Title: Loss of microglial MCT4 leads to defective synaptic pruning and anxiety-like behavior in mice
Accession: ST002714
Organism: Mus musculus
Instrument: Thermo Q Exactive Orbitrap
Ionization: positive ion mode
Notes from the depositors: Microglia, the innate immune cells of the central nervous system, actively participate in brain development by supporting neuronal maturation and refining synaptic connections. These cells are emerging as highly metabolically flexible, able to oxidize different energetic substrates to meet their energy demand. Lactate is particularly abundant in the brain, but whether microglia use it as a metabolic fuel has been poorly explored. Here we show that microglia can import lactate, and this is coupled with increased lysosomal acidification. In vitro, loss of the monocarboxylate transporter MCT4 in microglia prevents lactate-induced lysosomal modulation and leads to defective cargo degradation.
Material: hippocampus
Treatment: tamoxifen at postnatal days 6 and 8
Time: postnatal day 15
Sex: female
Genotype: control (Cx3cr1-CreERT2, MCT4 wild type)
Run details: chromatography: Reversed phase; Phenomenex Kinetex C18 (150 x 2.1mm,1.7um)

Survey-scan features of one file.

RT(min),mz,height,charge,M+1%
3.81,174.002,3.1e5,-,-
3.81,167.982,2.6e5,-,-
3.81,156.994,2.6e5,-,-
3.81,73.532,2.5e5,-,-
3.81,117.028,2.2e5,-,-
3.81,414.254,1.7e5,-,-
3.81,211.004,1.6e5,-,-
3.81,92.503,1.5e5,-,-
3.81,316.936,1.3e5,-,-
3.81,544.339,1.2e5,-,-
3.81,417.847,5.5e5,-,-
3.81,400.272,5.3e5,-,-
3.81,310.947,5.0e5,-,-
3.81,129.959,4.6e5,-,-
3.81,123.545,4.0e5,-,-
3.81,83.517,3.5e5,-,-
3.81,94.545,3.4e5,-,-
3.81,430.748,3.4e5,2,73
3.81,406.747,3.3e5,-,-
3.81,116.015,3.3e5,-,-
3.81,230.889,3.0e5,-,-
3.81,398.762,3.0e5,-,-
3.81,472.734,2.9e5,2,57
3.81,298.274,2.8e5,-,-
3.81,145.980,2.7e5,-,-
3.81,339.904,2.6e5,-,-
3.81,242.022,2.2e5,-,-
3.81,189.489,2.1e5,-,-
3.81,168.010,1.9e5,-,-
3.81,162.472,1.8e5,-,-
3.81,392.258,1.8e5,-,-
3.81,230.005,1.7e5,-,-
3.81,125.038,1.7e5,-,-
3.81,212.032,1.6e5,-,-
3.81,305.899,1.6e5,-,-
3.81,211.010,1.5e5,-,-
3.81,303.918,1.3e5,-,-
3.81,164.991,1.3e5,-,-
3.82,95.044,5.5e5,-,-
3.82,432.763,5.3e5,2,58
3.82,163.491,4.0e5,-,-
3.82,299.633,4.0e5,-,-
3.82,415.261,4.0e5,2,42
3.82,135.992,3.8e5,-,-
3.82,143.061,3.3e5,-,-
3.82,310.162,3.1e5,2,49
3.82,401.246,2.9e5,-,-
3.82,431.755,2.6e5,2,82
3.82,184.018,2.4e5,-,-
3.82,127.967,2.4e5,-,-
3.82,478.329,2.2e5,-,-
3.82,406.759,2.1e5,-,-
3.82,491.713,1.9e5,-,-
3.82,99.011,1.6e5,-,-
3.82,206.014,1.4e5,-,-
3.82,133.973,1.4e5,-,-
3.82,321.885,5.5e5,-,-
3.82,200.013,4.1e5,-,-
3.82,420.763,4.0e5,1,26
3.82,296.146,3.6e5,2,49
3.82,106.029,3.2e5,-,-
3.82,291.647,2.7e5,-,-
3.82,300.920,2.5e5,-,-
3.82,323.882,1.8e5,-,-
3.82,97.076,1.8e5,-,-
3.82,80.050,1.5e5,-,-
3.82,197.013,1.4e5,-,-
3.83,296.971,5.4e5,-,-
3.83,133.033,5.2e5,-,-
3.83,410.762,5.2e5,2,72
3.83,115.016,5.2e5,-,-
3.83,385.754,4.4e5,2,32
3.83,84.960,4.1e5,-,-
3.83,185.007,3.7e5,-,-
3.83,175.501,3.6e5,-,-
3.83,140.951,3.5e5,-,-
3.83,131.553,3.3e5,-,-
3.83,113.036,2.8e5,-,-
3.83,255.944,2.8e5,-,-
3.83,313.929,2.8e5,-,-
3.83,194.975,2.7e5,-,-
3.83,119.523,2.7e5,-,-
3.83,160.984,2.5e5,-,-
3.83,423.263,2.4e5,-,-
3.83,165.991,2.3e5,-,-
3.83,316.891,2.2e5,-,-
3.83,104.532,2.1e5,-,-
3.83,314.944,2.1e5,-,-
3.83,157.029,2.1e5,-,-
3.83,288.641,2.1e5,-,-
3.83,213.011,2.1e5,-,-
3.83,142.959,1.8e5,-,-
3.83,249.939,1.5e5,-,-
3.83,277.860,1.4e5,-,-
3.83,108.023,5.0e5,-,-
3.83,110.012,4.2e5,-,-
3.83,126.005,2.2e5,-,-
3.83,142.984,2.1e5,-,-
3.83,89.002,1.8e5,-,-
3.83,114.519,1.2e5,-,-
3.84,110.026,4.6e5,-,-
3.84,96.961,4.5e5,-,-
3.84,170.961,3.8e5,-,-
3.84,91.028,3.2e5,-,-
3.84,424.777,2.8e5,-,-
3.84,181.993,2.8e5,-,-
3.84,237.020,2.3e5,-,-
3.84,762.590,2.0e5,-,-
3.84,302.176,1.9e5,-,-
3.84,103.532,1.9e5,-,-
3.84,110.035,1.8e5,-,-
3.84,82.019,1.8e5,-,-
3.84,126.956,1.7e5,-,-
3.84,238.004,1.1e5,-,-
3.84,165.983,4.7e5,-,-
3.84,150.996,4.3e5,-,-
3.84,175.954,4.2e5,-,-
3.84,218.978,3.8e5,-,-
3.84,192.976,3.5e5,-,-
3.84,211.988,3.1e5,-,-
3.84,124.957,3.0e5,-,-
3.84,131.930,2.8e5,-,-
3.84,217.979,2.6e5,-,-
3.84,133.993,2.6e5,-,-
3.84,288.160,2.0e5,-,-
3.84,212.986,1.9e5,-,-
3.84,162.984,1.9e5,-,-
3.84,219.976,1.7e5,-,-
3.84,304.911,1.5e5,-,-
3.84,181.503,1.4e5,-,-
3.84,734.565,1.3e5,-,-
3.84,173.957,1.3e5,-,-
3.85,116.524,4.7e5,-,-
3.85,138.495,3.2e5,-,-
3.85,141.014,3.0e5,-,-
3.85,193.504,2.7e5,-,-
3.85,101.984,2.4e5,-,-
3.85,168.999,2.3e5,-,-
3.85,198.011,2.2e5,-,-
3.85,275.938,2.0e5,-,-
3.85,93.504,1.8e5,-,-
3.85,169.009,1.7e5,-,-
3.85,193.007,1.6e5,-,-
3.85,125.530,1.5e5,-,-
3.85,308.858,1.2e5,-,-
3.85,110.001,1.0e5,-,-
3.85,110.004,1.2e5,-,-
3.85,103.508,8.7e4,-,-
3.86,89.504,3.2e5,-,-
3.86,148.061,2.4e5,-,-
3.86,119.014,2.0e5,-,-
3.86,131.022,1.5e5,-,-
3.86,282.131,1.2e5,-,-
3.86,102.042,1.1e5,-,-
3.86,126.537,1.0e5,-,-
3.86,69.495,9.6e4,-,-
3.86,127.045,9.3e4,-,-
3.86,400.342,9.3e4,-,-
3.87,192.022,2.4e5,-,-
3.87,132.004,1.4e5,-,-
3.87,117.066,1.3e5,-,-
3.87,113.959,1.2e5,-,-
3.87,199.001,1.1e5,-,-
3.87,468.308,7.0e4,-,-
3.88,137.038,2.0e5,-,-
3.89,102.066,1.7e5,-,-
3.89,282.910,1.6e5,-,-
3.89,167.506,8.2e4,-,-
3.89,260.010,6.0e4,-,-
3.89,102.030,3.6e5,-,-
3.89,193.989,1.9e5,-,-
3.89,182.962,1.0e5,-,-
3.89,80.988,7.5e4,-,-
3.90,72.937,2.5e5,-,-
3.90,139.024,1.6e5,-,-
3.90,139.023,1.1e5,-,-
3.90,116.107,1.1e5,-,-
3.90,308.091,9.0e4,-,-
3.90,166.999,8.9e4,-,-
3.90,196.008,8.2e4,-,-
3.90,105.954,8.0e4,-,-
3.90,237.955,7.9e4,-,-
3.90,169.017,7.5e4,-,-
3.91,151.005,4.7e5,-,-
3.91,224.988,2.1e5,-,-
3.91,134.045,1.5e5,-,-
3.91,354.932,9.6e4,-,-
3.91,100.957,8.9e4,-,-
3.91,150.506,8.5e4,-,-
3.91,310.947,8.2e4,-,-
3.91,159.990,7.6e4,-,-
3.91,145.981,6.4e4,-,-
3.91,259.966,5.8e4,-,-
3.91,165.068,5.7e4,-,-
3.91,102.043,5.1e4,-,-
3.91,219.976,5.1e4,-,-
3.91,247.943,3.7e5,-,-
3.91,212.012,2.8e5,-,-
3.91,207.985,2.6e5,-,-
3.91,130.492,1.4e5,-,-
3.91,131.022,1.2e5,-,-
3.91,136.112,9.2e4,-,-
3.91,100.967,7.7e4,-,-
3.91,221.017,7.0e4,-,-
3.92,154.984,5.1e5,-,-
3.92,194.118,2.6e5,-,-
3.92,67.996,8.7e4,-,-
3.92,154.005,7.2e4,-,-
3.92,127.023,5.7e4,-,-
3.93,184.073,7.6e4,-,-
3.93,112.024,4.6e4,-,-
3.93,91.508,1.1e5,-,-
3.94,154.999,1.8e5,-,-
3.94,200.033,1.7e5,-,-
3.94,165.994,9.4e4,-,-
3.94,181.503,5.6e4,-,-
3.94,133.033,1.3e5,-,-
3.94,171.519,8.0e4,-,-
3.94,134.530,6.6e4,-,-
3.94,189.045,6.6e4,-,-
3.94,156.508,4.4e4,-,-
3.94,327.919,4.4e4,-,-
3.95,82.022,3.6e5,-,-
3.95,77.999,3.0e5,-,-
3.95,82.019,8.6e4,-,-
3.95,292.999,8.0e4,-,-
3.95,199.001,7.4e4,-,-
3.95,124.059,6.6e4,-,-
3.95,185.989,5.2e4,-,-
3.95,99.081,4.1e4,-,-
3.96,91.028,2.1e5,-,-
3.96,542.654,1.4e5,-,-
3.96,79.498,5.7e4,-,-
3.97,294.000,1.8e5,-,-
3.97,142.959,5.7e4,-,-
3.98,87.004,4.9e4,-,-
3.98,154.985,3.6e5,-,-
3.98,291.998,1.1e5,-,-
3.98,196.039,9.6e4,-,-
3.98,142.962,7.6e4,-,-
3.98,100.033,4.1e4,-,-
3.98,144.024,3.9e4,-,-
3.99,114.055,8.0e4,-,-
3.99,126.542,5.0e4,-,-
3.99,113.960,8.4e4,-,-
3.99,364.065,4.9e4,-,-
4.00,99.514,4.0e4,-,-
4.00,183.986,1.5e5,-,-
4.00,650.984,1.4e5,-,-
4.00,651.386,1.2e5,-,-
4.00,650.783,1.0e5,-,-
4.00,113.960,5.8e4,-,-
4.01,77.999,2.6e5,-,-
4.01,542.487,1.3e5,3,120
4.01,275.960,7.8e4,-,-
4.01,651.586,5.5e4,-,-
4.01,348.071,1.3e5,-,-
4.01,542.988,1.2e5,-,-
4.01,159.006,1.0e5,-,-
4.01,122.552,6.9e4,-,-
4.02,110.024,5.2e5,-,-
4.02,88.509,4.2e5,-,-
4.02,142.027,1.2e5,-,-
4.02,124.041,6.9e4,-,-
4.02,154.142,6.6e4,-,-
4.02,146.165,5.5e4,-,-
4.02,164.136,3.9e4,-,-
4.02,82.022,2.8e5,-,-
4.02,651.184,1.7e5,-,-
4.02,136.062,1.1e5,-,-
4.02,181.029,9.5e4,-,-
4.02,83.052,9.3e4,-,-
4.02,83.067,7.6e4,-,-
4.02,83.082,5.1e4,-,-
4.03,112.520,2.3e5,-,-
4.03,69.994,1.1e5,-,-
4.03,193.504,5.7e4,-,-
4.03,313.929,5.2e4,-,-
4.04,115.964,3.5e5,-,-
4.04,89.002,6.7e4,-,-
4.04,199.181,6.5e4,-,-
4.04,116.976,4.9e4,-,-
4.04,113.517,1.3e5,-,-
4.04,110.027,1.3e5,-,-
4.04,110.008,8.7e4,-,-
4.04,84.067,8.4e4,-,-
4.04,83.069,6.6e4,-,-
4.05,90.507,5.0e5,-,-
4.05,102.042,5.5e4,-,-
4.05,81.520,3.1e5,-,-
4.05,101.060,5.9e4,-,-
4.05,97.040,5.3e4,-,-
4.05,72.045,4.6e4,-,-
4.05,95.086,3.8e4,-,-
4.06,126.537,5.8e4,-,-
4.07,83.058,5.4e5,-,-
4.07,110.017,4.3e5,-,-
4.07,154.985,2.7e5,-,-
4.07,130.509,1.3e5,-,-
4.07,168.994,5.4e4,-,-
4.07,98.060,3.9e4,-,-
4.07,140.011,2.4e5,-,-
4.07,94.065,1.1e5,-,-
4.07,161.050,9.6e4,-,-
4.07,155.012,8.4e4,-,-
4.07,124.059,6.7e4,-,-
4.07,114.558,6.4e4,-,-
4.07,143.071,5.3e4,-,-
4.07,155.107,5.1e4,-,-
4.07,200.984,5.0e4,-,-
4.07,184.485,4.4e4,-,-
4.08,245.993,8.5e4,-,-
4.08,173.079,7.6e4,-,-
4.08,129.959,6.6e4,-,-
4.08,213.045,6.5e4,-,-
4.08,84.081,6.5e4,-,-
4.08,232.961,5.6e4,-,-
4.08,169.017,5.3e4,-,-
4.08,147.971,1.9e5,-,-
4.08,187.004,6.4e4,-,-
4.08,128.071,6.2e4,-,-
4.08,103.034,5.7e4,-,-
4.09,68.993,4.0e5,-,-
4.09,82.022,2.6e5,-,-
4.09,168.484,2.0e5,-,-
4.09,201.992,1.1e5,-,-
4.09,139.999,8.4e4,-,-
4.09,211.004,7.4e4,-,-
4.09,260.011,7.3e4,-,-
4.09,226.050,6.4e4,-,-
4.09,114.517,5.8e4,-,-
4.09,143.082,5.4e4,-,-
4.09,301.951,5.4e4,-,-
4.11,110.025,2.4e5,-,-
4.11,162.998,2.4e5,-,-
4.11,131.930,4.5e4,-,-
4.12,96.961,3.4e5,-,-
4.12,189.980,1.9e5,-,-
4.12,94.547,1.1e5,-,-
4.12,258.886,5.7e4,-,-
4.12,142.991,5.1e4,-,-
4.12,172.153,4.1e4,-,-
4.12,112.986,4.1e4,-,-
4.12,83.063,4.7e5,-,-
4.12,225.987,1.7e5,-,-
4.12,170.469,1.1e5,-,-
4.12,145.930,6.5e4,-,-
4.12,183.982,5.8e4,-,-
4.12,366.897,5.7e4,-,-
4.13,209.970,2.0e5,-,-
4.13,190.993,1.9e5,-,-
4.13,156.976,1.0e5,-,-
4.13,307.890,8.0e4,-,-
4.13,199.001,5.5e4,-,-
4.13,170.978,5.2e4,-,-
4.13,118.065,4.6e4,-,-
4.13,173.079,4.4e4,-,-
4.13,131.011,4.3e4,-,-
4.13,81.070,4.0e4,-,-
4.13,154.985,2.2e5,-,-
4.13,326.874,1.0e5,-,-
4.13,251.959,8.9e4,-,-
4.13,91.507,8.2e4,-,-
4.13,234.943,5.4e4,-,-
4.13,100.051,4.2e4,-,-
4.14,91.006,4.9e5,-,-
4.14,102.030,2.1e5,-,-
4.14,388.844,8.1e4,-,-
4.14,132.035,8.0e4,-,-
4.14,167.006,7.3e4,-,-
4.14,112.988,5.4e4,-,-
4.14,168.994,4.6e4,-,-
4.15,275.960,4.5e4,-,-
4.15,135.992,3.3e5,-,-
4.15,204.967,3.0e5,-,-
4.15,126.956,2.5e5,-,-
4.15,167.982,2.1e5,-,-
4.15,183.986,1.2e5,-,-
4.15,191.978,1.0e5,-,-
4.15,198.977,6.4e4,-,-
4.15,167.007,5.5e4,-,-
4.15,125.530,5.2e4,-,-
4.15,248.901,4.9e4,-,-
4.16,277.965,5.3e5,-,-
4.16,115.964,3.1e5,-,-
4.16,299.913,2.8e5,-,-
4.16,241.998,2.6e5,-,-
4.16,249.970,2.4e5,-,-
4.16,110.017,2.3e5,-,-
4.16,154.997,2.1e5,-,-
4.16,138.988,1.1e5,-,-
4.16,258.983,9.3e4,-,-
4.16,279.954,8.5e4,-,-
4.16,112.956,8.2e4,-,-
4.16,189.959,6.7e4,-,-
4.16,173.980,5.5e4,-,-
4.16,301.889,3.9e4,-,-
4.16,153.128,3.7e4,-,-
4.17,304.892,5.4e5,-,-
4.17,217.999,3.3e5,-,-
